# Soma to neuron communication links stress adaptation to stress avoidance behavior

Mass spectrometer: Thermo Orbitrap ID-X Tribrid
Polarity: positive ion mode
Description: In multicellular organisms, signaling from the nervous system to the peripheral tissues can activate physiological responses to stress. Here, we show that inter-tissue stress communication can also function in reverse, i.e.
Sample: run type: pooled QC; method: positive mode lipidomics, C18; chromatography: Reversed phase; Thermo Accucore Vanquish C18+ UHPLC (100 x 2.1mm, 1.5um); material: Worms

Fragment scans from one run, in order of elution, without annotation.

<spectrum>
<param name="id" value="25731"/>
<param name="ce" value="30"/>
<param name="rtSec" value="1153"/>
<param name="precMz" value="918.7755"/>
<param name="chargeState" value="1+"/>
<MZ>135.1171 143.9199 222.8271 293.2105</MZ>
<height>95 83 80 100</height>
</spectrum>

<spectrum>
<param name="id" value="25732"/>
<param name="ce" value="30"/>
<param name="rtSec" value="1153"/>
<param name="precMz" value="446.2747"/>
<MZ>88.1118 102.1279 116.8569 138.7673</MZ>
<height>100 26 11 12</height>
</spectrum>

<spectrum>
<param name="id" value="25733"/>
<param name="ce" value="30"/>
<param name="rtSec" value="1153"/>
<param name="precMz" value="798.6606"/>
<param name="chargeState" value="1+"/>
<MZ>121.1004 135.1168 179.8763 184.0736 291.8172 439.2655 450.9695 479.4031 601.9838</MZ>
<height>65 75 54 100 56 64 57 70 52</height>
</spectrum>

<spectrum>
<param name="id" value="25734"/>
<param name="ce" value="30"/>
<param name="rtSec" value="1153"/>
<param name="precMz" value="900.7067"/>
<MZ>107.0851 119.0862 123.1160 159.1169 184.0735 201.1640 285.2216 581.4597</MZ>
<height>60 62 55 56 100 69 55 68</height>
</spectrum>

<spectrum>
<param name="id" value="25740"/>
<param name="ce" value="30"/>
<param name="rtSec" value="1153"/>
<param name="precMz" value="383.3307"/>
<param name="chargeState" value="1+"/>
<MZ>88.1117 243.8563 250.8609 253.3176 352.8295 383.3307</MZ>
<height>28 18 16 17 16 100</height>
</spectrum>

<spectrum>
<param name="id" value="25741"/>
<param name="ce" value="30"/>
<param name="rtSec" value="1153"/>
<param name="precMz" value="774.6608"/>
<MZ>95.0854 123.1165 184.0741 451.3787 475.3800 601.7834 704.8431</MZ>
<height>95 46 100 66 60 44 49</height>
</spectrum>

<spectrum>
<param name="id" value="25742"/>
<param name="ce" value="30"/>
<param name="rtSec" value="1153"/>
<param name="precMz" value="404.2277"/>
<MZ>75.4333 88.1118 102.1272 120.3581 225.6253 231.6339 296.5497 323.0770</MZ>
<height>18 100 23 18 18 16 16 17</height>
</spectrum>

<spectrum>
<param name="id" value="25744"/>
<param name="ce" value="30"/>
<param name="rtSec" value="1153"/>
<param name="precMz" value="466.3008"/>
<MZ>85.9288 88.1120 377.2319 402.6997</MZ>
<height>46 100 53 47</height>
</spectrum>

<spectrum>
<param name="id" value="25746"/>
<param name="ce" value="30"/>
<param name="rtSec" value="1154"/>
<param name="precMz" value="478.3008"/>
<MZ>59.0601 88.1119</MZ>
<height>2 100</height>
</spectrum>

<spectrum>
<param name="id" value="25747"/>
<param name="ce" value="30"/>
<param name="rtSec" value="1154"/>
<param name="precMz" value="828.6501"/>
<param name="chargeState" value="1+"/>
<MZ>119.1399 158.1083 184.0726 191.8309</MZ>
<height>67 64 100 74</height>
</spectrum>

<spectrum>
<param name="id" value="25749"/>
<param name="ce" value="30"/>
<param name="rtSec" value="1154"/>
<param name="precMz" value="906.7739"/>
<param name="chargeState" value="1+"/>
<MZ>95.0856 178.0746 184.0741 216.0854 224.1436 575.5035 587.5085 603.5049 619.1833</MZ>
<height>27 25 33 26 29 57 100 34 25</height>
</spectrum>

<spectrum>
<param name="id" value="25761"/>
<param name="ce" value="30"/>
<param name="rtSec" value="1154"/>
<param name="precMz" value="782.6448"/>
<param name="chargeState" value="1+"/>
<MZ>95.0851 146.7527 167.0706 189.4086 236.0659</MZ>
<height>38 31 100 34 40</height>
</spectrum>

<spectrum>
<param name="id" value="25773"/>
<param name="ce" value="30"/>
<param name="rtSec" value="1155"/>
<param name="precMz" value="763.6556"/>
<MZ>102.1276 151.7098 152.9207 544.2046</MZ>
<height>100 14 13 13</height>
</spectrum>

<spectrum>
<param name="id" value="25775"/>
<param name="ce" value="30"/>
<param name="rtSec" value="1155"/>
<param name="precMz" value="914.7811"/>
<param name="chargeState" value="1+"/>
<MZ>121.1019 128.9094 135.1171 287.2396 547.0311 575.5033 603.5352 611.4978</MZ>
<height>43 37 60 88 36 100 50 70</height>
</spectrum>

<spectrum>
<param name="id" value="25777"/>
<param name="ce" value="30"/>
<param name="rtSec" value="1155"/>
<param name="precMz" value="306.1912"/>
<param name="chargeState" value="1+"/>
<MZ>55.5208 59.4498 73.0149 80.7892 100.4245 149.3859 150.6844 154.2389 246.0526</MZ>
<height>92 99 85 97 92 100 83 96 98</height>
</spectrum>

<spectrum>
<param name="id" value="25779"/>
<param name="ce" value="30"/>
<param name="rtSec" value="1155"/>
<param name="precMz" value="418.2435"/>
<MZ>74.0967 88.1120 102.1275 387.9185</MZ>
<height>28 100 36 23</height>
</spectrum>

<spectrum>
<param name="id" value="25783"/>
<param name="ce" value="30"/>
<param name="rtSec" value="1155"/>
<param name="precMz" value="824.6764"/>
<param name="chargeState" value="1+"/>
<MZ>93.0702 95.0852 121.1013 122.1527 180.2133 184.0713 367.7998 493.8159 505.4286 525.3951</MZ>
<height>53 63 100 49 51 61 57 56 97 54</height>
</spectrum>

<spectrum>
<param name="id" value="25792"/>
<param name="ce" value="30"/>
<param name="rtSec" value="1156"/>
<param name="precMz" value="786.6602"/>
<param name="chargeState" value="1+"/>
<MZ>95.0856 105.0701 109.1014 113.0561 121.1013 172.8828 184.0734 367.3723 493.4303 529.4247</MZ>
<height>69 29 41 32 68 28 100 31 41 36</height>
</spectrum>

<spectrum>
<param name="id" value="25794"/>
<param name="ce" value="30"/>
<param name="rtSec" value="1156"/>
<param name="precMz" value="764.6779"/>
<MZ>102.1274 122.1627 184.0753 403.7804 531.4415 695.5022</MZ>
<height>100 5 4 4 5 5</height>
</spectrum>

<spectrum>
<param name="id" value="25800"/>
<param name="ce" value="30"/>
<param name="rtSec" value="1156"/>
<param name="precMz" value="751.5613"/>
<MZ>88.1119 89.1154 120.8760 337.3358 360.3288</MZ>
<height>100 9 5 5 5</height>
</spectrum>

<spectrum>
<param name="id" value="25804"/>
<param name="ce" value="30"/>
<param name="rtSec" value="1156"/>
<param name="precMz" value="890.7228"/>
<MZ>95.0852 121.1007 127.8260 184.0731 360.1574 575.4983 587.5043 589.5197</MZ>
<height>87 67 47 100 50 61 72 60</height>
</spectrum>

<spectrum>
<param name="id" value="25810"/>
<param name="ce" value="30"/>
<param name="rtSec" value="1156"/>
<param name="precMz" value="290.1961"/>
<MZ>156.9122 169.0862 187.9774 205.9904 227.1285</MZ>
<height>60 100 90 60 79</height>
</spectrum>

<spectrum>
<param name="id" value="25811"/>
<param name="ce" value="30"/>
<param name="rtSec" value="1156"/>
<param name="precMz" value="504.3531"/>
<MZ>83.0236 88.1116 102.1274 104.8134 210.3282 274.3960</MZ>
<height>14 100 28 13 13 14</height>
</spectrum>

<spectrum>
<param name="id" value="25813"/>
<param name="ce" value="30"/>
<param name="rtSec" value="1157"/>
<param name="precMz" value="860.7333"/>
<MZ>156.1391 158.8943 184.0733 208.9783 681.4282</MZ>
<height>20 19 100 22 20</height>
</spectrum>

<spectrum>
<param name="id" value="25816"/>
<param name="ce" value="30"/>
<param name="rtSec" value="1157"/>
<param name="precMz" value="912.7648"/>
<MZ>155.7459 156.7090 184.0736</MZ>
<height>23 25 100</height>
</spectrum>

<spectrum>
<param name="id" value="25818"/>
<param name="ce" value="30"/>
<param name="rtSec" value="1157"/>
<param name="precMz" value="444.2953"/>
<MZ>62.5844 88.1119 102.1273</MZ>
<height>22 100 45</height>
</spectrum>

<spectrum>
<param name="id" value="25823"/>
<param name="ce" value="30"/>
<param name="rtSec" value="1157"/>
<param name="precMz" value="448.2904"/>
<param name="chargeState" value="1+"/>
<MZ>88.1118 88.3825 102.1270 125.8047 127.9155</MZ>
<height>100 15 13 11 11</height>
</spectrum>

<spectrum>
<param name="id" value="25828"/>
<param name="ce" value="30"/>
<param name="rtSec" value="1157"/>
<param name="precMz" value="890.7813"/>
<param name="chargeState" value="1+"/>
<MZ>95.0860 109.1012 120.1379 121.1017 123.1169 135.1167 184.0731 278.1193 335.9196 573.4867 575.5052</MZ>
<height>67 58 55 48 76 71 79 47 50 93 100</height>
</spectrum>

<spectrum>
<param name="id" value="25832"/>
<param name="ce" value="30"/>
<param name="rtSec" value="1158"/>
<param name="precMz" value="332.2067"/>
<MZ>67.2012 86.3801 88.1122 127.4432 144.2649 146.5333</MZ>
<height>66 83 100 62 71 67</height>
</spectrum>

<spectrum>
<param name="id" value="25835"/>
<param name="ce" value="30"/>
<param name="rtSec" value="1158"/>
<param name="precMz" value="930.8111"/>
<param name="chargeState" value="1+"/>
<MZ>493.4828 519.8587 600.4758</MZ>
<height>99 98 100</height>
</spectrum>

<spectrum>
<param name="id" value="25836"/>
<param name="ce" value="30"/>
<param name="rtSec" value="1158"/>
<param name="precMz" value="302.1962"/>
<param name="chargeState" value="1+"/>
<MZ>51.3878 70.6324 71.3789 187.7944 236.2053</MZ>
<height>95 82 95 91 100</height>
</spectrum>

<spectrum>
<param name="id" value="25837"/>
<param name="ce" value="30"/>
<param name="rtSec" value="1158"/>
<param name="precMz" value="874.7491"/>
<MZ>93.0701 95.0855 105.0695 109.1015 121.1011 135.1166 161.1325 201.1637 252.1245 555.4573 589.4880</MZ>
<height>42 100 60 44 32 32 39 68 37 46 77</height>
</spectrum>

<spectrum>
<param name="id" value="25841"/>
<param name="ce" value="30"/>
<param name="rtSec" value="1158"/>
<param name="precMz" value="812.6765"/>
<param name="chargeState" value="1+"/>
<MZ>95.0853 109.1008 149.8571 184.0725 197.0812 202.8296 333.2365 418.6625 519.4402 533.8213 569.4581 621.1112</MZ>
<height>52 100 39 77 60 48 46 48 56 45 82 49</height>
</spectrum>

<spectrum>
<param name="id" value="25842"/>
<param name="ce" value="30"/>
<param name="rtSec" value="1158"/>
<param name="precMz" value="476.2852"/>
<MZ>56.0525 59.0604 61.9827 67.8917 74.0964 84.1083 88.1120 102.1279 135.1164 164.8568 175.9572</MZ>
<height>35 40 29 27 55 29 100 67 30 31 34</height>
</spectrum>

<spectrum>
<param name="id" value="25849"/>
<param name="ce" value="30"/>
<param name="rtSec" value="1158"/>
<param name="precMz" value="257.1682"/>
<MZ>69.9405 111.0824 178.1116 257.1671</MZ>
<height>15 14 14 100</height>
</spectrum>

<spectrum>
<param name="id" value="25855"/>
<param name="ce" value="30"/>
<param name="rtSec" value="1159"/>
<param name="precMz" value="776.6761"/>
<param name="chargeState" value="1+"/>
<MZ>127.2604 156.5116 184.0738 193.8799 436.8932</MZ>
<height>62 68 100 73 81</height>
</spectrum>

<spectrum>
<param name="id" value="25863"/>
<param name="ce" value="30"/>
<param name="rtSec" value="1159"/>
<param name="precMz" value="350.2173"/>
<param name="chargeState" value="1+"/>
<MZ>51.6778 79.1515 86.4080 91.6976 92.3647 109.0835 118.2014 277.3365</MZ>
<height>88 82 91 87 88 100 83 92</height>
</spectrum>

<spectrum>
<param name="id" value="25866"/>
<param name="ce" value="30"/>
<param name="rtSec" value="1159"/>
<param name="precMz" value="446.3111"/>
<MZ>58.0855 88.1121 102.1278 401.6533</MZ>
<height>14 100 25 15</height>
</spectrum>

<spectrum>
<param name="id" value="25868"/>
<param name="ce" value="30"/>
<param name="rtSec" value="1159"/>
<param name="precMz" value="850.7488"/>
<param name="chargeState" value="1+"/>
<MZ>91.0541 95.0854 100.9885 119.0856 121.1012 184.0747 531.4453 539.8075 547.4746 557.4554 617.5514</MZ>
<height>56 70 45 64 67 55 100 39 49 70 56</height>
</spectrum>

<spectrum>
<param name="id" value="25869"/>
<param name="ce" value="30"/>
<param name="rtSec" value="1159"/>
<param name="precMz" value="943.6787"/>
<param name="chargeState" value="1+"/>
<MZ>306.9364 458.9765 641.4547 694.8358 943.6831</MZ>
<height>11 11 30 11 100</height>
</spectrum>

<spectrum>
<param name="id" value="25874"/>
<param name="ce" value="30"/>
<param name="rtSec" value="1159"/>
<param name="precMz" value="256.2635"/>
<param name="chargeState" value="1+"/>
<MZ>80.9019 188.8089 194.0088 256.2633</MZ>
<height>11 11 10 100</height>
</spectrum>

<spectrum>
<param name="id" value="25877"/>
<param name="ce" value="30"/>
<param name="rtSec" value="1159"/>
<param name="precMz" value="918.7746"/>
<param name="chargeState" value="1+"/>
<MZ>192.3906 218.3877 293.2137</MZ>
<height>78 79 100</height>
</spectrum>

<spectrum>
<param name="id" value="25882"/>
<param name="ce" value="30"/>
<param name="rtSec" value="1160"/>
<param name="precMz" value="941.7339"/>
<MZ>102.5143 108.5523 122.8983 210.9478 941.7433</MZ>
<height>66 77 68 62 100</height>
</spectrum>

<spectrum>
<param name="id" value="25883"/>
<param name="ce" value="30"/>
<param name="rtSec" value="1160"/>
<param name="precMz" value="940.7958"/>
<MZ>105.0696 107.0862 117.0696 119.0858 121.1015 131.0859 133.8413 143.9008 165.9518 201.1634 302.7904 335.2626 495.6757</MZ>
<height>66 87 52 56 70 66 51 52 51 100 56 63 54</height>
</spectrum>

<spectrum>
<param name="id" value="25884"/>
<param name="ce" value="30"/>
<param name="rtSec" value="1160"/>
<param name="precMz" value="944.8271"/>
<MZ>100.9353 102.1274 107.1140 109.1015 182.8229 256.7247 293.2103 905.0964</MZ>
<height>55 76 55 62 57 55 100 66</height>
</spectrum>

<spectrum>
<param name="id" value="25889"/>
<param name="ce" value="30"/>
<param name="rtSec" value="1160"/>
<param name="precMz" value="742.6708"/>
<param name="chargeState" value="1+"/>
<MZ>126.0574 244.9674 576.0908 580.8470</MZ>
<height>80 85 85 100</height>
</spectrum>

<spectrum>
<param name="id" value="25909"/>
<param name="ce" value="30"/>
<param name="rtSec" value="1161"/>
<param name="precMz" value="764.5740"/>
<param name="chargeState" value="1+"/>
<MZ>94.0784 102.1275 210.8189 604.4785</MZ>
<height>4 100 4 5</height>
</spectrum>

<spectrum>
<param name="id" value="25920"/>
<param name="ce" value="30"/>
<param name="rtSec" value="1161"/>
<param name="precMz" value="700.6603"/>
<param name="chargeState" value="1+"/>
<MZ>170.5407 178.2968 223.2413 524.4669 525.4747</MZ>
<height>74 86 72 77 100</height>
</spectrum>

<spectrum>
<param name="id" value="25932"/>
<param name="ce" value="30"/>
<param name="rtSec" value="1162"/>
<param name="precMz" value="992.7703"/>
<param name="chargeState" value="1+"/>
<MZ>173.9547 178.4005 282.2799</MZ>
<height>61 60 100</height>
</spectrum>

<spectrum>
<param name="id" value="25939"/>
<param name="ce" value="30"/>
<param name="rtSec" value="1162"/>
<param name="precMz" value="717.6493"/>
<MZ>88.1123 244.8789 268.8739 350.8550 717.6549</MZ>
<height>6 4 3 3 100</height>
</spectrum>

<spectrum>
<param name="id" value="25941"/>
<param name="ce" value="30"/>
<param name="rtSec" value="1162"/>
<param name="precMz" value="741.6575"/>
<MZ>255.9069 341.1669 584.8675</MZ>
<height>83 77 100</height>
</spectrum>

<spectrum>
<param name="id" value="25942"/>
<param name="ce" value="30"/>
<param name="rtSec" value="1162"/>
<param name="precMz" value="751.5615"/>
<MZ>88.1119 89.1155 392.3079 431.5039 497.9657</MZ>
<height>100 7 6 5 5</height>
</spectrum>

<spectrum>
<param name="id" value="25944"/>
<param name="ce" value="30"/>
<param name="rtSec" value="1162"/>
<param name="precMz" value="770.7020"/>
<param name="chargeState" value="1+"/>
<MZ>88.1118 116.8520 177.9584 317.9451 463.2842</MZ>
<height>100 43 42 41 41</height>
</spectrum>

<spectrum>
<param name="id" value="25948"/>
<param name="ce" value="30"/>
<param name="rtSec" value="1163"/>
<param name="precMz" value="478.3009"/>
<MZ>88.1119</MZ>
<height>100</height>
</spectrum>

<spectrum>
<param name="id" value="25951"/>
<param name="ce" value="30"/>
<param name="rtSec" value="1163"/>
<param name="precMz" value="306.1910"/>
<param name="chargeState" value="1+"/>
<MZ>52.0969 60.5544 152.0515</MZ>
<height>82 86 100</height>
</spectrum>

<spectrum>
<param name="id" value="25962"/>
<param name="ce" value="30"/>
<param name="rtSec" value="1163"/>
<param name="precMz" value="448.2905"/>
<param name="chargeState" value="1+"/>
<MZ>59.0604 80.6165 84.3559 88.1119 102.1276 205.5684</MZ>
<height>16 12 12 100 16 10</height>
</spectrum>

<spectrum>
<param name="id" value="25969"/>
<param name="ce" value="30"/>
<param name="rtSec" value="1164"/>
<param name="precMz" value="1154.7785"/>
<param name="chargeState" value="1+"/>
<MZ>131.0203 184.0727 315.2821 619.0498</MZ>
<height>96 93 86 100</height>
</spectrum>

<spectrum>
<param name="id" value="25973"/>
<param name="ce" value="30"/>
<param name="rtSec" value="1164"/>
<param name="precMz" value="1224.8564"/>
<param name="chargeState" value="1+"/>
<MZ>156.3009 195.0167 197.6209 1202.7891</MZ>
<height>75 97 91 100</height>
</spectrum>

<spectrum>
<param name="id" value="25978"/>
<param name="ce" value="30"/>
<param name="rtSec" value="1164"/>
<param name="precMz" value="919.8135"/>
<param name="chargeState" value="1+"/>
<MZ>97.1007 109.1015 121.1014 132.8244 161.1367 589.5250</MZ>
<height>64 66 88 67 76 100</height>
</spectrum>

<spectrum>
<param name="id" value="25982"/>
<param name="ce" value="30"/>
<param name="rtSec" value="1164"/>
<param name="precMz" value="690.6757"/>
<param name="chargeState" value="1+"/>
<MZ>122.1737 289.3176 410.7332 690.6793</MZ>
<height>90 92 92 100</height>
</spectrum>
